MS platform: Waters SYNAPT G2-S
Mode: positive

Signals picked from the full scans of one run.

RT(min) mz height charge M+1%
6.64 367.173 9.3e2 - -
6.64 429.208 8.5e2 - -
6.64 762.402 5.9e2 - -
6.64 333.205 5.8e2 - -
6.64 525.266 4.9e2 - -
6.72 279.158 1.8e3 - -
6.72 443.188 1.6e3 - -
6.72 401.213 1.6e3 - -
6.72 175.112 1.3e3 - -
6.72 235.169 1.1e3 - -
6.72 309.166 1.1e3 - -
6.72 539.281 1.0e3 - -
6.72 371.257 1.0e3 - -
6.72 151.076 9.5e2 - -
6.78 465.208 1.5e3 - -
6.78 354.134 1.4e3 - -
6.78 141.070 1.1e3 - -
6.78 419.237 9.9e2 - -
6.78 291.156 7.8e2 - -
6.78 391.208 6.9e2 - -
6.78 453.246 4.2e2 - -
6.86 651.370 1.6e3 - -
6.86 346.201 1.5e3 - -
6.86 149.133 1.4e3 - -
6.86 425.215 1.2e3 - -
6.86 207.174 1.0e3 - -
6.86 309.205 9.3e2 - -
6.86 214.985 7.1e2 - -
6.86 117.070 6.1e2 - -
6.86 347.182 5.9e2 - -
6.92 193.122 1.7e3 - -
6.92 305.172 9.7e2 - -
6.92 332.139 5.3e2 - -
7.00 215.180 1.1e3 - -
7.00 213.163 1.0e3 - -
7.00 563.281 8.8e2 - -
7.00 379.209 7.2e2 - -
7.00 469.203 7.0e2 - -
7.00 513.204 4.2e2 - -
7.06 141.984 1.5e3 - -
7.06 537.266 8.9e2 - -
7.06 467.224 7.7e2 - -
7.06 395.239 7.0e2 - -
7.12 631.342 1.3e3 - -
7.12 371.167 1.3e3 - -
7.12 493.239 5.9e2 - -
7.12 497.233 5.3e2 - -
7.12 335.182 4.9e2 - -
7.20 279.230 1.5e3 - -
7.20 417.149 7.5e2 - -
7.20 455.261 5.6e2 - -
7.20 203.143 3.3e2 - -
7.20 143.981 3.0e2 - -
7.26 197.916 6.2e2 - -
7.26 483.256 5.7e2 - -
7.26 289.178 5.7e2 - -
7.26 112.967 5.3e2 - -
7.26 495.252 3.7e2 - -
7.34 115.964 1.8e3 - -
7.34 117.960 8.9e2 - -
7.34 419.165 5.5e2 - -
7.34 275.162 5.1e2 - -
7.34 481.275 4.1e2 - -
7.34 249.146 3.8e2 - -
7.34 247.132 3.6e2 - -
7.40 435.165 5.9e2 - -
7.40 214.918 3.4e2 - -
7.40 161.097 2.0e2 - -
7.48 149.023 6.3e2 - -
7.48 497.272 2.8e2 - -
7.53 493.275 1.2e3 - -
7.53 100.510 5.1e2 - -
7.53 361.197 2.6e2 - -
7.53 303.193 2.5e2 - -
7.59 323.183 9.3e2 - -
7.59 397.179 5.5e2 - -
7.59 191.106 3.9e2 - -
7.59 466.296 3.0e2 - -
7.67 317.134 8.5e2 - -
7.67 488.280 7.8e2 - -
7.67 505.276 7.0e2 - -
7.67 510.261 3.6e2 - -
7.67 218.157 3.6e2 - -
7.67 119.089 3.3e2 - -
7.73 293.172 1.2e3 - -
7.73 443.200 1.1e3 - -
7.73 288.921 4.5e2 - -
7.73 385.177 3.9e2 - -
7.73 305.173 3.8e2 - -
7.73 220.934 2.6e2 - -
7.73 285.129 2.0e2 - -
7.81 259.167 8.5e2 - -
7.87 124.965 1.2e3 - -
7.87 105.070 8.4e2 - -
7.87 102.955 3.8e2 - -
7.87 116.973 2.4e2 - -
7.87 287.164 1.9e2 - -
7.95 285.203 1.5e3 - -
7.95 337.235 9.5e2 - -
7.95 215.889 6.0e2 - -
